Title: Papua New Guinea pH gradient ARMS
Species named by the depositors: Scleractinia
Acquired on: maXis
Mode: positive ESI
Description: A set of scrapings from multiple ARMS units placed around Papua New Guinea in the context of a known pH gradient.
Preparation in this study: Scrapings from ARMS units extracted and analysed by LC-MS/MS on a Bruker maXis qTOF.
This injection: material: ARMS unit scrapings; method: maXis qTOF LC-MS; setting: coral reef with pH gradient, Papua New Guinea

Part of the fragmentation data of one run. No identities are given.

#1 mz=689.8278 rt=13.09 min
peak_list = [
    (158.9503, 25),
    (202.9384, 7),
    (216.9063, 18),
    (226.9316, 100),
    (265.9431, 16),
    (294.9176, 11),
    (336.8989, 12),
    (362.8962, 12),
    (401.9096, 9),
    (404.8841, 12),
    (406.9406, 6),
    (420.8449, 22),
    (430.8774, 17),
    (469.8937, 7),
    (472.8616, 11),
    (548.7885, 7),
    (608.8267, 10),
    (676.8123, 26)
]

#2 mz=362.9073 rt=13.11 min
peak_list = [
    (90.9657, 17),
    (134.0775, 5),
    (148.0925, 5),
    (158.9463, 100),
    (226.9273, 26),
    (230.0353, 13),
    (231.0285, 5),
    (232.0328, 12),
    (234.0883, 6),
    (240.0333, 9),
    (241.0262, 5),
    (242.0233, 6),
    (253.0519, 4),
    (361.1333, 6)
]

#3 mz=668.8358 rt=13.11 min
peak_list = [
    (158.9460, 27),
    (226.9249, 100),
    (227.9341, 4),
    (294.9060, 7),
    (362.8841, 37),
    (430.8641, 56),
    (432.8690, 7),
    (498.8469, 18),
    (499.8734, 4),
    (566.8235, 16),
    (634.8018, 14),
    (635.8297, 5)
]

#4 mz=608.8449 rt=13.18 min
peak_list = [
    (158.9825, 6),
    (159.9856, 4),
    (200.9732, 100),
    (201.0108, 5),
    (201.9790, 6),
    (202.8839, 4),
    (202.9804, 5),
    (226.9768, 14),
    (228.9769, 6),
    (242.9546, 7),
    (268.9691, 6),
    (269.2564, 4),
    (336.9597, 18),
    (337.9764, 6),
    (362.9720, 9),
    (379.9672, 5),
    (430.9568, 7),
    (566.3723, 5)
]

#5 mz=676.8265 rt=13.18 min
peak_list = [
    (158.9815, 16),
    (174.9679, 14),
    (200.9738, 100),
    (226.9750, 69),
    (242.9523, 18),
    (268.9704, 17),
    (294.9665, 11),
    (308.9166, 9),
    (310.9524, 12),
    (336.9624, 63),
    (340.2190, 9),
    (359.1705, 9),
    (362.9658, 31),
    (378.9468, 11),
    (404.9545, 13),
    (430.9581, 15),
    (472.9721, 9),
    (582.9513, 13)
]

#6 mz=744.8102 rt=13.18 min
peak_list = [
    (158.9817, 52),
    (159.8396, 16),
    (200.9725, 19),
    (226.9783, 74),
    (242.9510, 34),
    (336.9641, 86),
    (362.9616, 48),
    (363.9718, 18),
    (404.9684, 19),
    (430.9607, 34),
    (446.9350, 23),
    (472.9514, 100),
    (473.9641, 19),
    (540.9520, 86),
    (566.9507, 19),
    (582.9289, 24),
    (608.9467, 25),
    (650.9582, 16)
]

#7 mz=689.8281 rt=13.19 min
peak_list = [
    (158.9807, 13),
    (200.9721, 32),
    (226.9771, 100),
    (336.9621, 21),
    (362.9659, 25),
    (404.9560, 26),
    (420.9283, 18),
    (430.9628, 31),
    (472.9577, 17),
    (482.9094, 12),
    (488.9171, 14),
    (498.9460, 23),
    (540.9515, 62),
    (585.2939, 13),
    (608.9413, 50),
    (609.9554, 14),
    (634.9306, 14),
    (676.9514, 15)
]

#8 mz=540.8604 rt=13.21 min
peak_list = [
    (90.9985, 8),
    (106.9739, 6),
    (158.9996, 8),
    (200.8843, 5),
    (200.9963, 100),
    (203.1446, 5),
    (222.9704, 6),
    (227.0011, 29),
    (236.9648, 5),
    (238.9697, 7),
    (242.9785, 21),
    (243.9864, 5),
    (295.0130, 6),
    (306.9669, 5),
    (310.9936, 6),
    (363.0266, 5),
    (449.3249, 6),
    (493.1377, 7)
]

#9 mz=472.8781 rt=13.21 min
peak_list = [
    (106.9739, 33),
    (108.9717, 23),
    (158.9972, 80),
    (198.9677, 31),
    (200.9974, 100),
    (202.0086, 39),
    (203.1588, 26),
    (227.0041, 45),
    (240.9275, 15),
    (242.9766, 32),
    (268.1964, 16),
    (273.0028, 21),
    (288.9929, 21),
    (317.0391, 15),
    (389.8851, 18),
    (400.3535, 27),
    (417.3767, 26),
    (460.2034, 20)
]

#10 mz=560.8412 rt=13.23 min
peak_list = [
    (90.9986, 9),
    (200.9950, 6),
    (220.9831, 56),
    (224.9838, 5),
    (227.0032, 26),
    (228.0136, 6),
    (230.9837, 5),
    (242.9783, 5),
    (288.9874, 100),
    (289.9937, 11),
    (293.6929, 5),
    (336.9942, 5),
    (350.9681, 5),
    (356.9873, 9),
    (372.0144, 5),
    (419.9528, 5),
    (420.9792, 5),
    (424.9806, 7)
]

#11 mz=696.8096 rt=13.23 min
peak_list = [
    (159.0005, 13),
    (220.9842, 8),
    (227.0008, 27),
    (288.9866, 100),
    (290.9954, 5),
    (356.9917, 16),
    (398.9837, 4),
    (424.9920, 16),
    (425.1653, 4),
    (431.0102, 4),
    (534.9853, 6)
]

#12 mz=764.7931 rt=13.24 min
peak_list = [
    (106.9806, 11),
    (158.9982, 36),
    (201.0038, 13),
    (220.9840, 36),
    (227.0027, 57),
    (242.9776, 19),
    (288.9870, 100),
    (289.9946, 13),
    (295.0076, 16),
    (350.9665, 10),
    (356.9907, 19),
    (363.0100, 10),
    (421.0043, 11),
    (424.9948, 70),
    (451.9639, 11),
    (492.9986, 15),
    (626.9249, 10),
    (628.9050, 9)
]
